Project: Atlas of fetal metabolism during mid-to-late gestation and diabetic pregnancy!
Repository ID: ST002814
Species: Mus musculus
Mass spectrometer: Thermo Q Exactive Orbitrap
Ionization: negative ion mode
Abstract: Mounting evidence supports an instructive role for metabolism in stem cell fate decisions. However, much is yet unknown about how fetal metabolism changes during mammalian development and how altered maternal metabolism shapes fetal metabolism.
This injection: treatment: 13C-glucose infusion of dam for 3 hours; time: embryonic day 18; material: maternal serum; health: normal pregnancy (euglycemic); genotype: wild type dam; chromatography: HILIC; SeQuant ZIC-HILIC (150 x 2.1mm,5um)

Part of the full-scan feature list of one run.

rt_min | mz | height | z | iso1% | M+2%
1.72 | 252.2321 | 3.0e5 | - | - | -
1.72 | 619.2860 | 2.6e5 | - | - | -
1.72 | 498.2869 | 2.6e5 | - | - | -
1.72 | 313.2370 | 2.5e5 | - | - | -
1.72 | 209.1533 | 2.2e5 | - | - | -
1.72 | 149.0228 | 2.1e5 | - | - | -
1.72 | 415.2135 | 1.9e5 | - | - | -
1.72 | 270.1697 | 1.8e5 | - | - | -
1.72 | 416.1417 | 1.6e5 | - | - | -
1.72 | 277.1428 | 1.5e5 | - | - | -
1.76 | 279.1226 | 3.6e5 | - | - | -
1.76 | 165.0392 | 3.6e5 | - | - | -
1.76 | 311.2214 | 3.1e5 | - | - | -
1.76 | 185.1167 | 3.1e5 | - | - | -
1.76 | 239.1275 | 2.6e5 | - | - | -
1.76 | 295.1536 | 2.4e5 | - | - | -
1.76 | 278.1936 | 2.2e5 | - | - | -
1.76 | 199.1327 | 2.0e5 | - | - | -
1.76 | 478.2914 | 1.9e5 | - | - | -
1.76 | 273.1335 | 1.9e5 | - | - | -
1.76 | 254.2908 | 1.2e5 | - | - | -
1.81 | 433.2338 | 3.4e5 | 1 | 34 | -
1.81 | 570.3388 | 3.3e5 | - | - | -
1.81 | 433.1486 | 3.0e5 | - | - | -
1.81 | 602.3076 | 3.0e5 | - | - | -
1.81 | 358.1855 | 2.9e5 | - | - | -
1.81 | 119.0484 | 2.8e5 | - | - | -
1.81 | 200.1276 | 2.6e5 | - | - | -
1.81 | 326.2323 | 2.5e5 | - | - | -
1.81 | 150.9468 | 2.1e5 | - | - | -
1.81 | 537.3284 | 2.1e5 | - | - | -
1.81 | 578.3067 | 2.0e5 | - | - | -
1.81 | 159.1374 | 2.0e5 | - | - | -
1.81 | 540.3280 | 1.8e5 | - | - | -
1.81 | 311.1486 | 1.7e5 | - | - | -
1.81 | 349.2367 | 1.7e5 | - | - | -
1.81 | 198.1120 | 1.5e5 | - | - | -
1.81 | 151.0384 | 1.4e5 | - | - | -
1.81 | 494.3226 | 1.2e5 | - | - | -
1.81 | 375.2521 | 1.1e5 | - | - | -
1.86 | 99.0435 | 3.3e5 | - | - | -
1.86 | 155.0696 | 3.1e5 | - | - | -
1.86 | 375.1796 | 2.5e5 | - | - | -
1.86 | 363.2162 | 2.2e5 | - | - | -
1.86 | 85.0279 | 2.1e5 | - | - | -
1.86 | 225.1119 | 1.9e5 | - | - | -
1.86 | 528.2918 | 1.9e5 | - | - | -
1.86 | 309.2056 | 1.8e5 | - | - | -
1.86 | 227.1276 | 1.8e5 | - | - | -
1.86 | 217.0163 | 1.6e5 | - | - | -
1.86 | 285.1328 | 1.5e5 | - | - | -
1.86 | 297.1331 | 1.5e5 | - | - | -
1.86 | 169.0854 | 1.3e5 | - | - | -
1.86 | 201.0212 | 1.2e5 | - | - | -
1.86 | 271.1181 | 9.6e4 | - | - | -
1.91 | 253.0707 | 3.7e5 | - | - | -
1.91 | 431.2088 | 3.5e5 | - | - | -
1.91 | 391.2837 | 3.4e5 | - | - | -
1.91 | 145.1217 | 3.0e5 | - | - | -
1.91 | 159.1010 | 2.9e5 | - | - | -
1.91 | 183.1011 | 2.9e5 | - | - | -
1.91 | 285.2057 | 2.9e5 | - | - | -
1.91 | 285.1246 | 2.9e5 | - | - | -
1.91 | 281.1379 | 2.8e5 | - | - | -
1.91 | 331.1901 | 2.8e5 | - | - | -
1.91 | 311.1851 | 2.4e5 | - | - | -
1.91 | 241.1067 | 2.1e5 | - | - | -
1.91 | 173.1166 | 1.9e5 | - | - | -
1.91 | 253.1074 | 1.4e5 | - | - | -
1.91 | 229.1433 | 1.2e5 | - | - | -
1.91 | 211.0963 | 1.1e5 | - | - | -
1.91 | 201.1117 | 1.1e5 | - | - | -
1.91 | 238.1073 | 9.5e4 | - | - | -
1.95 | 309.1692 | 3.5e5 | - | - | -
1.95 | 281.1744 | 3.5e5 | - | - | -
1.95 | 127.0748 | 3.4e5 | - | - | -
1.95 | 347.2212 | 3.4e5 | - | - | -
1.95 | 311.0758 | 3.1e5 | - | - | -
1.95 | 157.0853 | 2.8e5 | - | - | -
1.95 | 145.0854 | 2.7e5 | - | - | -
1.95 | 377.1955 | 2.6e5 | - | - | -
1.95 | 267.1588 | 2.4e5 | - | - | -
1.95 | 242.0114 | 2.4e5 | - | - | -
1.95 | 271.1907 | 2.3e5 | - | - | -
1.95 | 227.0912 | 1.9e5 | - | - | -
1.95 | 281.1016 | 1.7e5 | - | - | -
1.95 | 187.0960 | 1.6e5 | - | - | -
1.95 | 185.0802 | 1.5e5 | - | - | -
1.95 | 213.1595 | 1.4e5 | - | - | -
1.95 | 241.1431 | 1.4e5 | - | - | -
1.95 | 215.0007 | 1.3e5 | - | - | -
1.95 | 242.1388 | 1.3e5 | - | - | -
1.95 | 213.0755 | 1.3e5 | - | - | -
1.95 | 239.0911 | 1.3e5 | - | - | -
1.95 | 213.1118 | 1.2e5 | - | - | -
1.95 | 325.1640 | 1.2e5 | - | - | -
1.95 | 215.0912 | 1.2e5 | - | - | -
2.00 | 267.1229 | 3.1e5 | - | - | -
2.00 | 257.1745 | 3.1e5 | - | - | -
2.00 | 113.0591 | 2.3e5 | - | - | -
2.00 | 255.1590 | 2.3e5 | - | - | -
2.00 | 170.0807 | 2.2e5 | - | - | -
2.00 | 184.0964 | 2.2e5 | - | - | -
2.00 | 243.0860 | 1.3e5 | - | - | -
2.00 | 173.0803 | 1.1e5 | - | - | -
2.00 | 201.0754 | 9.6e4 | - | - | -
2.05 | 245.0380 | 9.4e4 | - | - | -
2.05 | 144.0438 | 8.5e4 | - | - | -
2.09 | 172.9656 | 3.5e5 | - | - | -
2.09 | 171.0105 | 1.1e5 | - | - | -
2.15 | 93.0326 | 2.8e5 | - | - | -
2.15 | 173.9893 | 2.2e5 | - | - | -
2.15 | 165.0541 | 1.9e5 | - | - | -
2.15 | 353.0085 | 1.2e5 | - | - | -
2.20 | 91.0204 | 3.7e5 | - | - | -
2.20 | 103.0748 | 3.7e5 | - | - | -
2.20 | 179.0099 | 2.6e5 | - | - | -
2.20 | 172.9632 | 2.5e5 | - | - | -
2.20 | 249.0869 | 1.7e5 | - | - | -
2.20 | 173.0206 | 7.9e4 | - | - | -
2.20 | 172.9738 | 7.4e4 | - | - | -
2.20 | 173.0047 | 7.4e4 | - | - | -
2.25 | 186.1120 | 3.6e5 | 1 | 11 | -
2.25 | 173.0162 | 1.9e5 | - | - | -
2.25 | 156.0649 | 1.8e5 | - | - | -
2.25 | 243.0220 | 1.2e5 | - | - | -
2.25 | 113.0227 | 9.4e4 | - | - | -
2.30 | 173.0493 | 1.9e5 | - | - | -
2.30 | 182.9705 | 1.0e5 | - | - | -
2.30 | 171.0548 | 6.6e4 | - | - | -
2.30 | 200.0373 | 5.9e4 | - | - | -
2.30 | 337.2006 | 3.8e4 | - | - | -
2.30 | 231.0861 | 3.4e4 | - | - | -
2.35 | 173.9852 | 7.9e4 | - | - | -
2.35 | 184.9319 | 5.0e4 | - | - | -
2.40 | 280.1423 | 1.3e5 | - | - | -
2.40 | 172.9311 | 1.3e5 | - | - | -
2.40 | 182.8987 | 1.1e5 | - | - | -
2.40 | 89.0592 | 7.1e4 | - | - | -
2.40 | 187.0596 | 4.3e4 | - | - | -
2.40 | 185.0438 | 3.3e4 | - | - | -
2.45 | 99.0435 | 3.4e5 | - | - | -
2.45 | 415.0799 | 1.7e5 | - | - | -
2.45 | 206.1382 | 1.2e5 | - | - | -
2.45 | 189.0545 | 6.6e4 | - | - | -
2.45 | 285.0717 | 2.7e4 | - | - | -
2.50 | 133.0853 | 2.8e5 | - | - | -
2.50 | 176.0371 | 2.2e5 | - | - | -
2.50 | 417.1173 | 1.1e5 | - | - | -
2.50 | 182.9538 | 9.4e4 | - | - | -
2.50 | 109.0274 | 9.0e4 | - | - | -
2.50 | 99.0071 | 8.4e4 | - | - | -
2.50 | 247.0268 | 7.2e4 | - | - | -
2.50 | 131.0333 | 6.4e4 | - | - | -
2.50 | 98.0231 | 5.7e4 | - | - | -
2.50 | 337.0371 | 4.7e4 | - | - | -
2.50 | 184.9882 | 4.6e4 | - | - | -
2.50 | 189.9841 | 4.2e4 | - | - | -
2.50 | 727.3697 | 3.9e4 | - | - | -
2.50 | 135.0278 | 3.7e4 | - | - | -
2.50 | 283.0812 | 3.0e4 | - | - | -
2.50 | 204.0288 | 2.3e4 | - | - | -
2.50 | 245.1020 | 2.3e4 | - | - | -
2.55 | 263.0583 | 2.5e5 | 1 | 10 | -
2.55 | 217.0161 | 1.4e5 | - | - | -
2.55 | 98.9541 | 1.2e5 | - | - | -
2.55 | 138.0180 | 9.3e4 | - | - | -
2.55 | 160.0421 | 8.9e4 | - | - | -
2.55 | 186.0755 | 6.5e4 | - | - | -
2.55 | 184.8926 | 4.6e4 | - | - | -
2.55 | 182.9735 | 3.7e4 | - | - | -
2.55 | 182.9499 | 3.4e4 | - | - | -
2.55 | 226.1072 | 3.3e4 | - | - | -
2.55 | 420.1395 | 3.0e4 | - | - | -
2.55 | 152.0337 | 2.9e4 | - | - | -
2.55 | 142.9558 | 2.5e4 | - | - | -
2.60 | 242.9816 | 1.0e5 | - | - | -
2.60 | 304.0771 | 6.3e4 | - | - | -
2.60 | 277.0586 | 6.2e4 | - | - | -
2.60 | 173.0438 | 4.6e4 | - | - | -
2.60 | 184.9510 | 3.6e4 | - | - | -
2.60 | 188.9779 | 3.4e4 | - | - | -
2.60 | 105.0540 | 3.1e4 | - | - | -
2.66 | 144.0649 | 1.3e5 | - | - | -
2.66 | 182.9542 | 9.5e4 | - | - | -
2.66 | 361.0443 | 5.8e4 | - | - | -
2.66 | 174.0215 | 3.5e4 | - | - | -
2.66 | 411.1867 | 3.2e4 | - | - | -
2.70 | 229.1180 | 3.8e4 | - | - | -
2.70 | 426.2840 | 3.2e4 | - | - | -
2.70 | 161.0804 | 3.1e4 | - | - | -
2.70 | 235.1173 | 2.9e4 | - | - | -
2.70 | 165.0306 | 2.7e4 | - | - | -
2.70 | 249.1484 | 2.7e4 | - | - | -
2.70 | 191.0909 | 2.1e4 | - | - | -
2.76 | 144.0108 | 1.2e5 | - | - | -
2.76 | 100.0210 | 1.1e5 | - | - | -
2.76 | 199.0166 | 3.6e4 | - | - | -
2.76 | 125.0228 | 2.7e4 | - | - | -
2.76 | 114.0544 | 2.4e4 | - | - | -
